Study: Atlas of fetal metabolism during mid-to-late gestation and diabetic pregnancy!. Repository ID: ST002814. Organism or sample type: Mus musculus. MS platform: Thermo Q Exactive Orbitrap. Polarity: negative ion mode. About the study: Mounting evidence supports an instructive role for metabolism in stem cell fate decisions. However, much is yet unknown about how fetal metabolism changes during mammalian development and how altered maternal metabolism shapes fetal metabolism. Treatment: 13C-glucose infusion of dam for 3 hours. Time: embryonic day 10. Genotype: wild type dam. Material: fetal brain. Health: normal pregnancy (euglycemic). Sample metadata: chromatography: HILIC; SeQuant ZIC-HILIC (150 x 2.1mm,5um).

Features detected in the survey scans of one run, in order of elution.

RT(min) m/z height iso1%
14.12 360.826 1.3e4 -
14.12 551.927 1.1e4 -
14.18 184.987 3.0e4 -
14.18 185.026 2.9e4 -
14.18 268.071 2.2e4 -
14.18 94.969 1.8e4 -
14.18 76.990 1.1e4 -
14.24 183.030 8.8e4 -
14.30 182.991 8.8e4 -
14.30 250.036 6.2e4 -
14.30 132.983 1.8e4 -
14.30 388.891 1.3e4 -
14.36 96.959 2.7e4 -
14.36 105.935 2.0e4 -
14.42 183.027 7.6e4 -
14.42 184.951 1.8e4 -
14.42 307.995 1.2e4 -
14.47 182.930 3.3e4 -
14.47 188.954 1.6e4 -
14.54 206.046 7.0e4 -
14.54 194.939 2.6e4 -
14.54 148.961 2.4e4 -
14.54 280.904 2.0e4 -
14.54 172.916 1.8e4 -
14.60 398.824 7.2e4 -
14.60 74.992 5.8e4 -
14.60 209.892 1.9e4 -
14.60 198.908 1.7e4 -
14.60 420.806 1.7e4 -
14.65 182.898 8.3e4 -
14.65 190.918 1.3e4 -
14.72 406.902 1.0e5 -
14.72 235.953 5.9e4 -
14.72 313.930 1.4e4 -
14.72 168.948 1.2e4 -
14.77 90.970 1.9e5 -
14.77 142.962 1.8e4 -
14.77 165.942 1.4e4 -
14.83 134.960 4.5e4 -
14.83 214.933 1.7e4 -
14.89 140.964 1.1e5 -
14.89 416.833 2.1e4 -
14.89 430.873 2.0e4 -
14.89 150.937 1.6e4 -
14.89 172.976 1.2e4 -
14.89 348.861 1.2e4 -
14.89 394.859 1.2e4 -
14.95 182.999 1.9e4 -
14.95 156.948 1.7e4 -
15.01 182.897 8.4e4 -
15.01 251.947 2.2e4 -
15.01 330.913 2.0e4 -
15.01 94.955 2.0e4 -
15.01 154.971 1.7e4 -
15.01 388.853 1.5e4 -
15.06 372.876 1.6e4 -
15.06 156.939 1.3e4 -
15.06 292.916 1.2e4 -
15.13 392.863 3.3e4 23
15.13 414.844 2.6e4 -
15.13 95.003 2.2e4 -
15.13 234.926 1.5e4 -
15.13 212.950 1.3e4 -
15.18 250.947 2.2e5 -
15.18 328.925 1.8e5 14
15.18 156.942 1.6e5 -
15.18 183.028 1.0e5 -
15.18 314.886 9.3e4 -
15.18 332.896 3.8e4 -
15.18 256.890 1.6e4 -
15.18 305.994 1.2e4 -
15.18 498.827 1.1e4 -
15.18 290.016 1.1e4 -
15.18 372.914 1.1e4 -
15.18 410.835 1.1e4 -
15.24 182.930 3.9e4 -
15.24 184.935 2.3e4 -
15.24 234.932 1.6e4 -
15.24 198.949 1.5e4 -
15.24 182.980 1.5e4 -
15.24 316.882 1.1e4 -
15.29 172.969 1.8e5 -
15.29 154.959 4.4e4 -
15.29 184.987 3.1e4 -
15.29 158.975 2.1e4 -
15.29 252.944 2.0e4 -
15.29 184.952 1.8e4 -
15.29 315.885 1.6e4 -
15.29 184.937 1.4e4 -
15.29 370.852 1.2e4 -
15.35 182.937 8.9e4 -
15.35 156.954 1.1e4 -
15.41 152.982 1.4e4 -
15.41 232.949 1.2e4 -
15.41 436.826 1.1e4 -
15.46 254.919 1.3e5 -
15.46 182.991 8.4e4 -
15.46 94.989 2.1e4 -
15.46 270.893 1.1e4 -
15.52 354.878 5.2e4 -
15.52 256.915 1.1e4 -
15.52 237.091 1.1e4 -
15.58 94.969 2.1e4 -
15.64 95.004 1.9e4 -
15.64 141.965 1.5e4 -
15.64 215.046 1.1e4 -
15.64 254.931 1.0e4 -
15.70 336.868 3.1e4 -
15.76 288.895 2.3e4 -
15.76 240.889 1.6e4 -
15.81 180.957 9.2e4 14
15.81 182.935 8.1e4 -
15.81 294.911 3.4e4 -
15.81 114.950 2.2e4 -
15.81 94.970 1.9e4 -
15.81 255.918 1.4e4 -
15.81 156.951 1.2e4 -
15.81 247.930 1.1e4 -
15.87 222.914 1.3e5 -
15.87 194.951 9.5e4 -
15.87 320.891 2.2e4 -
15.87 123.945 2.1e4 -
15.87 72.968 2.1e4 -
15.87 276.901 2.1e4 -
15.87 520.809 1.6e4 -
15.87 189.958 1.5e4 -
15.87 247.911 1.5e4 -
15.87 344.852 1.4e4 -
15.87 280.873 1.3e4 -
15.87 356.867 1.3e4 -
15.87 103.014 1.2e4 -
15.87 227.915 1.0e4 -
15.93 204.912 1.3e5 -
15.93 182.991 8.2e4 -
15.93 376.860 3.8e4 -
15.93 234.944 3.4e4 -
15.93 272.018 2.1e4 -
15.93 206.937 2.1e4 -
15.93 260.923 2.0e4 -
15.93 342.872 1.7e4 -
15.93 280.882 1.2e4 -
15.93 346.844 1.1e4 -
15.93 356.000 1.1e4 -
15.93 316.044 1.1e4 -
15.98 244.905 1.0e5 -
15.98 246.929 1.0e5 -
15.98 224.915 8.9e4 -
15.98 312.011 5.6e4 -
15.98 312.901 5.1e4 -
15.98 262.908 4.7e4 -
15.98 306.897 3.3e4 -
15.98 300.916 3.1e4 -
15.98 160.948 2.8e4 -
15.98 460.842 1.7e4 -
15.98 343.870 1.6e4 -
15.98 316.893 1.6e4 -
15.98 248.927 1.6e4 -
15.98 323.874 1.5e4 -
15.98 332.873 1.1e4 -
16.04 310.877 9.8e4 -
16.04 416.842 8.5e4 -
16.04 328.878 8.4e4 -
16.04 264.908 7.9e4 -
16.04 370.872 6.5e4 -
16.04 394.850 6.4e4 -
16.04 330.880 4.3e4 -
16.04 377.982 4.0e4 -
16.04 352.895 3.8e4 -
16.04 434.842 3.7e4 -
16.04 146.965 3.4e4 -
16.04 418.866 3.0e4 -
16.04 239.929 2.9e4 -
16.04 448.836 2.7e4 -
16.04 304.901 2.4e4 -
16.04 368.868 2.3e4 -
16.04 238.912 2.2e4 -
16.04 286.922 1.7e4 -
16.04 417.975 1.7e4 -
16.04 382.865 1.7e4 -
16.04 386.862 1.2e4 -
16.11 303.902 7.3e4 -
16.11 356.884 7.1e4 -
16.11 291.895 6.7e4 -
16.11 344.876 6.7e4 -
16.11 250.920 6.5e4 -
16.11 336.888 6.0e4 -
16.11 311.890 5.7e4 -
16.11 417.855 5.3e4 -
16.11 436.844 5.0e4 -
16.11 456.834 4.1e4 -
16.11 283.906 3.4e4 -
16.11 522.805 3.1e4 -
16.11 258.909 2.6e4 -
16.11 243.980 1.6e4 -
16.16 450.841 6.5e4 -
16.16 397.858 6.0e4 -
16.16 408.854 6.0e4 -
16.16 409.866 5.7e4 -
16.16 355.872 5.5e4 -
16.16 375.869 5.5e4 -
16.16 503.823 5.2e4 -
16.16 515.830 4.6e4 -
16.16 470.836 4.3e4 -
16.16 396.861 3.8e4 -
16.16 333.898 3.7e4 -
16.16 556.805 3.4e4 -
16.16 101.979 3.1e4 -
16.16 185.028 2.6e4 -
16.16 331.893 2.3e4 -
16.28 134.984 1.3e5 -
16.28 789.402 1.1e5 -
16.28 746.752 6.8e4 -
16.28 178.974 4.7e4 -
16.33 860.045 1.1e5 -
16.33 782.074 4.8e4 -
16.39 200.956 2.5e5 -
16.39 732.092 1.4e5 -
16.39 767.412 1.3e5 -
16.44 296.918 1.3e5 -
16.44 172.963 1.2e5 -
16.44 180.925 1.0e5 -
16.44 246.929 9.6e4 -
16.44 895.366 8.5e4 -
16.44 115.000 7.9e4 -
16.50 188.925 2.7e5 -
16.50 696.776 2.5e5 -
16.50 166.949 2.4e5 -
16.50 122.957 2.4e5 -
16.50 163.013 2.3e5 -
16.50 207.027 2.3e5 -
16.50 188.921 2.2e5 -
16.50 141.021 2.1e5 -
16.50 185.033 2.1e5 -
16.50 315.401 2.0e5 -
16.50 749.760 1.8e5 -
16.50 683.438 1.8e5 -
16.50 813.731 1.6e5 -
16.50 686.275 1.5e5 97
16.50 290.932 1.4e5 -
16.50 122.974 1.4e5 -
16.50 100.978 1.3e5 -
16.50 100.999 1.1e5 -
16.50 855.723 1.0e5 -
16.50 103.411 7.9e4 -
16.55 643.796 2.8e5 -
16.55 204.970 2.8e5 -
16.55 100.972 2.6e5 -
16.55 560.315 2.6e5 -
16.55 122.976 2.4e5 -
16.55 250.939 2.4e5 -
16.55 188.950 2.4e5 -
16.55 270.978 2.3e5 -
16.55 131.967 2.2e5 -
16.55 188.956 2.2e5 -
16.55 400.950 2.0e5 -
16.55 621.814 2.0e5 -
16.55 568.831 2.0e5 -
16.55 228.909 1.8e5 -
16.55 166.963 1.8e5 -
16.55 91.638 1.8e5 -
16.55 489.852 1.7e5 -
16.55 323.904 1.7e5 -
16.55 206.980 1.7e5 -
16.55 897.703 1.7e5 -
16.55 180.960 1.7e5 -
16.55 140.958 1.7e5 -
16.55 983.669 1.6e5 -
16.55 376.906 1.5e5 -
16.55 970.680 1.5e5 -
16.55 100.991 1.5e5 -
16.55 294.974 1.5e5 -
16.55 205.006 1.5e5 -
16.55 143.031 1.5e5 -
16.55 140.994 1.5e5 -
16.55 109.985 1.3e5 -
16.55 877.706 1.3e5 -
16.55 73.726 1.3e5 -
16.55 99.041 1.1e5 -
16.55 100.217 1.1e5 -
16.55 438.864 1.1e5 -
16.55 347.953 1.1e5 -
16.55 312.765 1.0e5 -
16.55 166.986 9.2e4 -
16.55 166.943 8.9e4 -
16.55 166.971 8.5e4 -
16.55 99.005 8.3e4 -
16.55 419.866 8.1e4 -
16.55 141.000 7.3e4 -
16.60 802.740 2.7e5 -
16.60 383.888 2.6e5 -
16.60 613.297 2.4e5 -
16.60 310.934 2.4e5 -
16.60 205.965 2.3e5 -
16.60 666.279 2.3e5 85
16.60 91.243 2.2e5 -
16.60 184.996 2.1e5 -
16.60 866.715 1.9e5 -
16.60 754.081 1.9e5 -
16.60 537.831 1.8e5 -
16.60 163.993 1.8e5 -
16.60 719.261 1.8e5 142
16.60 760.751 1.7e5 -
16.60 465.854 1.7e5 -
16.60 321.914 1.6e5 -
16.60 716.787 1.5e5 -
16.60 674.796 1.5e5 -
16.60 184.899 1.5e5 -
16.60 261.917 1.5e5 -
16.60 416.898 1.4e5 -
16.60 139.993 1.4e5 -
16.60 864.715 1.4e5 -
16.60 271.937 1.4e5 -
16.60 739.259 1.4e5 -
16.60 580.311 1.3e5 -
16.60 84.989 1.3e5 -
16.60 402.883 1.3e5 -
16.60 143.990 1.2e5 -
16.60 83.724 1.1e5 -
16.60 199.955 1.1e5 -
16.60 873.377 1.0e5 -
16.60 399.871 9.6e4 -
16.60 364.873 8.8e4 -
16.60 184.933 7.8e4 -
16.60 346.888 6.5e4 -
16.60 292.908 5.9e4 -
16.65 401.076 2.9e5 -
16.65 188.903 2.9e5 -
16.65 334.828 2.8e5 -
16.65 188.973 2.7e5 -
16.65 122.948 2.6e5 -
16.65 122.984 2.6e5 -
16.65 334.730 2.5e5 -
16.65 334.959 2.4e5 -
16.65 335.055 2.4e5 -
16.65 400.649 2.4e5 -
16.65 162.936 2.3e5 -
16.65 162.981 2.2e5 -
16.65 164.977 2.2e5 -
16.65 162.903 2.0e5 -
16.65 228.884 2.0e5 -
16.65 266.929 2.0e5 -
16.65 495.840 1.8e5 -
16.65 162.952 1.7e5 -
16.65 202.952 1.6e5 -
16.65 183.024 1.5e5 -
16.65 362.891 1.5e5 -
16.65 134.972 1.5e5 -
16.65 296.918 1.5e5 -
16.65 633.293 1.2e5 -
16.65 145.020 1.0e5 -
16.65 610.823 9.2e4 -
16.65 228.904 8.8e4 -
16.65 115.002 6.8e4 -
16.71 166.934 2.6e5 -
16.71 620.782 2.5e5 -
16.71 150.961 2.4e5 -
16.71 334.834 2.4e5 -
16.71 726.747 2.3e5 -
16.71 587.795 2.3e5 -
16.71 162.983 2.1e5 -
16.71 206.983 2.1e5 -
16.71 140.960 1.6e5 -
16.71 184.941 1.6e5 -
16.71 168.972 1.5e5 -
16.71 372.892 1.5e5 -
16.71 248.996 1.4e5 -
16.71 332.900 1.3e5 -
16.71 162.966 1.2e5 -
16.71 144.993 1.2e5 -
16.71 166.926 8.3e4 -
16.76 356.374 2.7e5 -
16.76 189.010 2.7e5 -
16.76 673.764 2.6e5 -
16.76 182.988 2.5e5 -
16.76 946.662 2.3e5 -
16.76 140.996 2.2e5 -
16.76 606.787 2.1e5 -
16.76 100.970 1.9e5 -
16.76 461.836 1.8e5 -
16.76 184.993 1.8e5 -
16.76 166.950 1.7e5 -
16.76 524.803 1.7e5 -
16.76 662.774 1.5e5 -
16.76 165.013 1.3e5 -
16.76 167.015 8.9e4 -
16.76 100.976 8.0e4 -
16.81 856.672 2.8e5 -
16.81 100.988 2.7e5 -
16.81 458.832 2.3e5 -
16.81 409.356 1.6e5 -
16.81 478.841 1.5e5 -
16.81 469.822 1.5e5 -
16.81 100.989 1.0e5 -
16.81 309.893 1.0e5 -
16.81 310.732 8.5e4 -
16.81 181.946 8.0e4 -
16.81 284.898 7.8e4 -
16.87 750.707 2.4e5 -
16.87 204.880 2.3e5 -
16.87 204.835 2.1e5 -
